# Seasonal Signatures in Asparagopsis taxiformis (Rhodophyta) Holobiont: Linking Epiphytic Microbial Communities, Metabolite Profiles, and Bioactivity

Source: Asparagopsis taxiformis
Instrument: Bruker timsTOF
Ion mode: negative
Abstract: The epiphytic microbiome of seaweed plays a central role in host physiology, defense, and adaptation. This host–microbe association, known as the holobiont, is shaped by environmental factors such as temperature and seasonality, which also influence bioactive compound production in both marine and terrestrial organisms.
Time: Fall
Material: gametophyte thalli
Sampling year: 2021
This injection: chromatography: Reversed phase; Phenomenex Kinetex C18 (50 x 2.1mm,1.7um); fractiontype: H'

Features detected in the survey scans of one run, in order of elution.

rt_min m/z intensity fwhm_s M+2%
0.47 113.0230 3.7e3 7 -
0.50 562.8046 3.7e3 7 -
0.50 560.8074 3.6e3 7 -
0.50 126.9876 3.5e3 9 -
0.50 540.8978 3.5e3 7 -
0.53 140.9192 3.9e3 11 -
0.53 243.0630 2.3e3 7 -
0.56 320.9903 3.1e3 9 -
0.59 487.0478 4.0e3 7 -
0.59 241.0181 3.9e3 7 -
0.59 321.0685 3.1e3 7 -
0.59 269.0135 3.1e3 11 -
0.59 347.0343 2.3e3 7 -
0.62 259.0160 3.6e3 7 -
0.62 144.9994 3.3e3 7 -
0.62 443.0384 3.1e3 7 -
0.62 234.9759 2.4e3 18 -
0.62 194.9817 2.3e3 12 -
0.62 340.6768 2.2e3 10 -
0.62 112.9856 1.3e3 16 -
0.65 172.9943 2.9e3 9 -
0.65 344.9993 2.6e3 8 -
0.65 173.0132 1.8e3 19 -
0.65 202.8359 1.6e3 10 -
0.65 220.9957 1.5e3 9 -
0.68 194.9423 3.3e3 22 -
0.71 200.8379 2.6e3 17 -
0.73 386.9584 1.8e3 17 -
0.83 212.8957 1.5e3 10 -
0.85 311.7451 2.7e3 35 -
0.86 214.8935 2.0e3 12 -
0.86 444.6420 1.7e3 18 -
0.88 260.8416 3.7e3 26 -
0.88 256.8455 3.3e3 26 -
0.92 228.8300 1.2e3 12 -
1.01 234.9763 1.1e3 11 -
1.02 132.9829 1.6e3 34 -
1.07 112.9858 1.6e3 12 -
1.33 255.2330 1.5e3 72 -
1.38 228.8295 1.1e3 9 -
1.59 312.8227 1.4e3 24 -
1.62 441.6449 1.3e3 7 -
1.83 441.6445 1.4e3 9 -
1.88 561.5587 1.3e3 32 -
1.88 234.9760 1.2e3 15 -
1.93 449.6495 2.3e3 82 -
1.98 750.3937 1.4e3 26 -
2.00 338.7401 1.9e3 101 -
2.07 444.6415 1.1e3 5 -
2.12 441.6446 1.3e3 11 -
2.19 561.5589 1.3e3 15 -
2.24 376.7245 1.8e3 61 -
2.26 416.7827 1.4e3 33 -
2.36 234.9758 1.3e3 14 -
2.60 316.7919 1.4e3 40 -
2.62 166.8975 3.4e3 78 -
2.62 255.2333 1.5e3 70 -
2.70 224.8359 1.9e3 132 -
2.89 244.9319 2.2e3 29 -
2.96 176.9358 1.1e3 6 -
3.22 176.9358 1.2e3 8 -
3.35 174.9925 1.5e3 50 -
3.42 156.9433 1.4e3 23 -
3.49 172.8428 1.4e3 12 -
3.73 156.9431 1.5e3 69 -
3.75 358.7385 2.7e3 42 -
3.82 172.8432 1.4e3 10 -
3.83 144.9754 1.8e3 91 -
3.87 114.9339 1.3e3 19 -
3.92 360.7366 3.1e3 54 -
3.94 134.9235 1.2e3 15 -
4.02 394.8507 2.3e3 127 -
4.04 306.8978 1.4e3 22 -
4.13 100.9857 2.2e3 232 -
4.19 288.8873 1.6e3 78 -
4.19 350.8706 1.3e3 11 -
4.21 328.8796 2.7e3 132 -
4.30 420.1869 3.4e3 8 -
4.35 347.1245 1.5e3 21 -
4.40 244.9062 1.3e3 6 -
4.43 255.2330 1.6e3 26 -
4.43 244.8749 1.5e3 32 -
4.50 510.5861 1.7e3 10 -
4.52 508.5884 1.7e3 11 -
4.54 350.8705 1.4e3 22 -
4.57 248.9234 1.5e3 19 -
4.59 222.9150 3.6e3 132 -
4.59 246.9291 2.3e3 113 -
4.71 440.8598 1.5e3 36 -
4.71 288.8872 1.2e3 8 -
4.74 215.0021 1.4e3 5 -
4.76 454.7449 1.7e3 9 -
4.78 157.1233 2.5e3 12 -
4.81 253.1448 1.5e3 11 -
4.85 209.1547 2.4e3 10 -
4.87 136.0406 1.7e3 11 -
4.98 138.9106 1.4e3 12 -
5.00 146.9492 1.5e3 6 -
5.00 244.9058 1.5e3 11 -
5.04 154.1239 3.6e3 11 -
5.06 182.9888 1.8e3 9 -
5.09 246.9301 1.0e3 5 -
5.15 190.0512 2.6e3 6 -
5.16 252.7520 2.2e3 17 -
5.16 508.6579 2.0e3 4 -
5.18 312.8238 1.5e3 21 -
5.20 416.7213 4.0e3 7 -
5.20 250.7538 2.0e3 19 -
5.20 410.7279 1.9e3 5 -
5.22 207.0696 2.6e3 11 -
5.22 299.0446 2.3e3 34 -
5.23 440.8611 1.1e3 6 -
5.27 241.0750 3.0e3 30 -
5.27 329.2338 1.3e3 11 -
5.28 301.0522 1.9e3 28 -
5.30 504.5765 3.0e3 6 -
5.30 244.9059 1.5e3 20 -
5.30 246.9298 1.4e3 9 -
5.32 502.5782 2.5e3 6 -
5.36 261.0598 3.8e3 32 -
5.36 376.9923 1.9e3 6 -
5.37 446.6463 1.6e3 6 -
5.39 448.6441 2.9e3 7 -
5.39 450.6421 2.4e3 7 -
5.41 498.1270 2.4e3 6 -
5.41 480.1737 2.3e3 7 -
5.41 372.6728 2.2e3 43 -
5.43 546.1130 2.1e3 8 -
5.50 355.1500 2.9e3 6 -
5.52 343.2491 3.6e3 13 -
5.54 299.1633 1.8e3 6 -
5.54 156.0665 1.7e3 11 -
5.58 374.6703 1.6e3 27 -
5.60 353.1142 2.6e3 6 -
5.60 160.8430 2.2e3 41 -
5.60 350.8708 1.5e3 11 -
5.62 370.6745 1.6e3 27 -
5.65 161.1003 1.5e3 31 -
5.70 312.9142 3.3e3 176 -
5.70 195.1389 2.5e3 7 -
5.70 253.0929 1.6e3 26 -
5.72 184.8229 1.4e3 7 -
5.74 400.8680 3.3e3 174 -
5.74 251.1289 2.3e3 4 -
5.74 394.8503 1.4e3 20 -
5.74 138.9103 1.2e3 4 -
5.75 244.8750 1.6e3 67 -
5.75 310.8780 1.2e3 8 -
5.79 379.0074 2.0e3 5 -
5.81 538.5815 3.5e3 7 -
5.81 251.0961 1.2e3 4 -
5.82 624.6477 2.5e3 25 -
5.84 182.8248 2.7e3 73 -
5.86 626.6458 2.5e3 24 -
5.86 241.2175 1.0e3 7 -
5.87 624.6477 2.5e3 25 -
5.87 253.1556 2.0e3 4 -
5.89 178.9027 1.1e3 6 -
5.91 255.2329 1.2e3 8 -
5.94 350.8700 1.5e3 40 -
5.96 228.8132 2.1e3 89 -
5.99 248.0810 3.0e3 10 -
5.99 497.1673 2.9e3 11 -
5.99 195.1386 2.9e3 6 -
5.99 519.1486 1.5e3 8 -
5.99 310.8774 1.4e3 7 -
6.03 180.8270 1.4e3 48 -
6.03 237.0985 1.4e3 14 -
6.05 255.1606 3.9e3 10 -
6.05 125.0243 2.5e3 5 -
6.06 184.8229 1.5e3 18 -
6.08 227.1289 3.3e3 6 -
6.10 162.9600 2.3e3 208 -
6.12 218.9318 2.8e3 7 -
6.12 209.1548 2.1e3 8 -
6.12 241.2173 1.7e3 28 -
6.12 357.2656 1.3e3 6 -
6.14 299.1630 3.0e3 7 -
6.14 249.1172 2.0e3 4 -
6.14 377.1062 1.7e3 4 -
6.17 244.8748 1.7e3 29 -
6.19 440.8604 1.8e3 55 -
6.21 277.1453 2.4e3 9 -
6.21 460.6714 2.2e3 5 -
6.23 310.8778 1.4e3 10 -
6.24 572.5031 4.0e3 6 -
6.24 140.9782 2.8e3 161 -
6.24 574.5001 2.5e3 6 -
6.24 204.9133 2.2e3 181 -
6.24 318.7441 1.6e3 4 -
6.26 326.9064 2.5e3 7 -
6.26 230.8111 1.7e3 75 -
6.28 352.2134 3.7e3 6 -
6.28 138.9104 1.5e3 28 -
6.28 174.8413 1.3e3 9 -
6.30 114.9340 2.2e3 170 -
6.36 310.8778 1.4e3 13 -
6.38 315.2542 2.9e3 6 -
6.39 351.2184 2.3e3 4 -
6.39 244.9059 1.6e3 68 -
